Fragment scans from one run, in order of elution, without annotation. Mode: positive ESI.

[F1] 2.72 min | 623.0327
623.0311 = 100
558.0151 = 23
540.0059 = 88
477.9890 = 38
475.9955 = 24
455.9868 = 25
415.9731 = 21
413.9781 = 22
393.9706 = 28
331.9527 = 21

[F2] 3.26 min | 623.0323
623.0316 = 100
558.0161 = 31
540.0070 = 76
477.9897 = 48
475.9948 = 29
455.9907 = 26
413.9781 = 22
393.9701 = 30

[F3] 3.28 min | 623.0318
623.0320 = 100
558.0168 = 32
540.0061 = 86
477.9904 = 36
475.9928 = 24
455.9883 = 21
413.9775 = 19
393.9695 = 34
351.9598 = 20

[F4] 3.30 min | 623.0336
623.0323 = 100
558.0179 = 26
540.0063 = 74
477.9908 = 33
475.9938 = 26
455.9875 = 27
413.9771 = 18
393.9714 = 26
331.9549 = 19

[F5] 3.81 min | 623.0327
623.0323 = 100
558.0166 = 28
540.0079 = 87
477.9890 = 40
475.9938 = 27
455.9886 = 27
413.9777 = 25
393.9717 = 35

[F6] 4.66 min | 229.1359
229.1346 = 100
227.1185 = 5
201.1380 = 5
138.0545 = 9
124.0994 = 7
123.0913 = 14
103.0541 = 6

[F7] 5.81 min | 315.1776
239.1250 = 36
209.1144 = 6
207.0986 = 7
177.0884 = 19
164.0748 = 8
163.0728 = 100
120.0808 = 5

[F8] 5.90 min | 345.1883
315.1774 = 14
239.1248 = 62
209.1143 = 6
207.0985 = 12
177.0881 = 26
163.0724 = 100

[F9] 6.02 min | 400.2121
400.2118 = 100
383.2043 = 4
382.2021 = 14
354.2061 = 4
221.1000 = 8
220.0967 = 67
219.0888 = 12
218.0811 = 3
204.0662 = 3

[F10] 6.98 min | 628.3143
498.1805 = 12
423.3246 = 4
336.1278 = 13
205.0890 = 9
204.0857 = 100
186.0753 = 18
168.0647 = 10
144.0649 = 6
138.0544 = 12
126.0543 = 27

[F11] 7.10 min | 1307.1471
660.2342 = 7
624.2135 = 9
594.2026 = 4
529.1954 = 6
528.1918 = 25
499.1841 = 6
498.1809 = 25
366.1385 = 11
336.1284 = 16
300.1074 = 5
205.0894 = 10
204.0859 = 100
186.0753 = 10
168.0648 = 9
138.0544 = 5
126.0546 = 7

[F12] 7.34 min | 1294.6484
630.2233 = 9
594.2030 = 6
499.1850 = 8
498.1810 = 35
336.1283 = 17
300.1073 = 5
205.0892 = 9
204.0859 = 100
186.0753 = 15
168.0649 = 11
138.0543 = 7
126.0545 = 9

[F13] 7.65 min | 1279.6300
630.2247 = 7
594.2034 = 8
528.1921 = 7
499.1847 = 9
498.1815 = 41
337.1325 = 4
336.1290 = 21
300.1071 = 5
205.0893 = 8
204.0860 = 100
186.0758 = 10
168.0650 = 8
138.0549 = 4
126.0546 = 7

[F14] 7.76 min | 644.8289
528.1925 = 10
366.1392 = 5
336.1291 = 7
205.0893 = 10
205.0716 = 5
204.0862 = 100
186.0755 = 19
168.0646 = 11
144.0652 = 6
138.0544 = 14
126.0545 = 28

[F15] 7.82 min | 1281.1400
660.2347 = 6
624.2140 = 9
594.2032 = 5
529.1956 = 5
528.1921 = 25
499.1852 = 7
498.1811 = 26
366.1389 = 10
336.1286 = 15
300.1074 = 4
205.0896 = 10
204.0860 = 100
186.0756 = 10
168.0648 = 9
138.0544 = 5
126.0545 = 7

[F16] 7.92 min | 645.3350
528.1917 = 11
427.3570 = 4
366.1388 = 8
205.0892 = 9
204.0858 = 100
186.0755 = 19
168.0650 = 11
144.0651 = 7
138.0543 = 14
126.0545 = 30

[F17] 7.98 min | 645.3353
528.1918 = 10
421.3467 = 4
366.1392 = 7
205.0891 = 8
204.0858 = 100
186.0753 = 19
168.0649 = 12
144.0649 = 8
138.0544 = 15
126.0544 = 32

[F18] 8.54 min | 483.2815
480.3087 = 5
300.1074 = 8
205.0891 = 11
204.0859 = 100
186.0755 = 23
184.0723 = 17
168.0640 = 14
144.0645 = 17
138.0544 = 30
135.1154 = 4
126.0545 = 31
104.1071 = 4
84.0449 = 5

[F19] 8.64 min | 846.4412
438.1973 = 4
437.1935 = 19
433.2414 = 10
432.2380 = 40
416.2148 = 21
415.2113 = 84
281.1382 = 11
147.0645 = 5
135.0799 = 35
129.0540 = 5
120.0884 = 10
119.0850 = 100

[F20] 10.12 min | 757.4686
757.4705 = 100
754.5218 = 4
753.5176 = 6
247.0805 = 10
204.0855 = 8
184.0727 = 4
127.0377 = 5

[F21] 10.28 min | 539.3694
539.3705 = 35
537.3399 = 16
481.3568 = 5
480.3527 = 31
479.3494 = 100

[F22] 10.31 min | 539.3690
539.3709 = 37
537.3398 = 27
481.3563 = 4
480.3531 = 32
479.3493 = 100

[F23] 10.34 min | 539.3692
539.3709 = 33
537.3406 = 42
481.3568 = 5
480.3534 = 31
479.3498 = 100

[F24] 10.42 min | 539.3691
539.3704 = 33
537.3401 = 98
481.3562 = 5
480.3529 = 34
479.3497 = 100

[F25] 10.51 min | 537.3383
537.3395 = 100
480.3523 = 11
479.3493 = 45

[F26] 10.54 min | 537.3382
537.3391 = 100
480.3527 = 8
479.3488 = 26
227.1992 = 3

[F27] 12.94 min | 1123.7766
859.6960 = 5
841.6841 = 4
439.3567 = 5
421.3454 = 9
248.0837 = 11
247.0802 = 100
229.0699 = 18
187.0591 = 10
175.1468 = 5
169.0486 = 9
149.1314 = 4
127.0383 = 20
121.1009 = 4
109.0276 = 6
103.0386 = 5

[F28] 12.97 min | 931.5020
493.1570 = 4
439.3560 = 4
421.3463 = 10
248.0844 = 10
247.0805 = 100
229.0697 = 16
187.0596 = 8
169.0491 = 12
127.0385 = 25
109.0281 = 5
103.0386 = 7

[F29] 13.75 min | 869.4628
869.4655 = 84
810.4489 = 12
809.4445 = 27
751.4294 = 13
750.4256 = 45
749.4232 = 100
422.3483 = 7
421.3451 = 5
329.0822 = 5
289.0912 = 8
184.0726 = 43
169.0492 = 5
127.0381 = 4

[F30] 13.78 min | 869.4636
869.4642 = 76
810.4500 = 11
809.4442 = 25
751.4274 = 10
750.4263 = 51
749.4232 = 100
422.3502 = 7
329.0833 = 5
289.0913 = 6
184.0723 = 46
127.0377 = 5

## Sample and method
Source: Melophlus (sponge)
Preparation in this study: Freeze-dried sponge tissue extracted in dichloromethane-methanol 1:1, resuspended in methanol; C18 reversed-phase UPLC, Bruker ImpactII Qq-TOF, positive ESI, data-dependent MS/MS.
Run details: material: frozen sponge tissue; setting: Guam; method: C18 reversed phase, positive ESI, Bruker ImpactII Qq-TOF; extract: dichloromethane-methanol (1:1)
Project: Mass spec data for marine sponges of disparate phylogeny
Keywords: Marine sponge, Natural products
MassIVE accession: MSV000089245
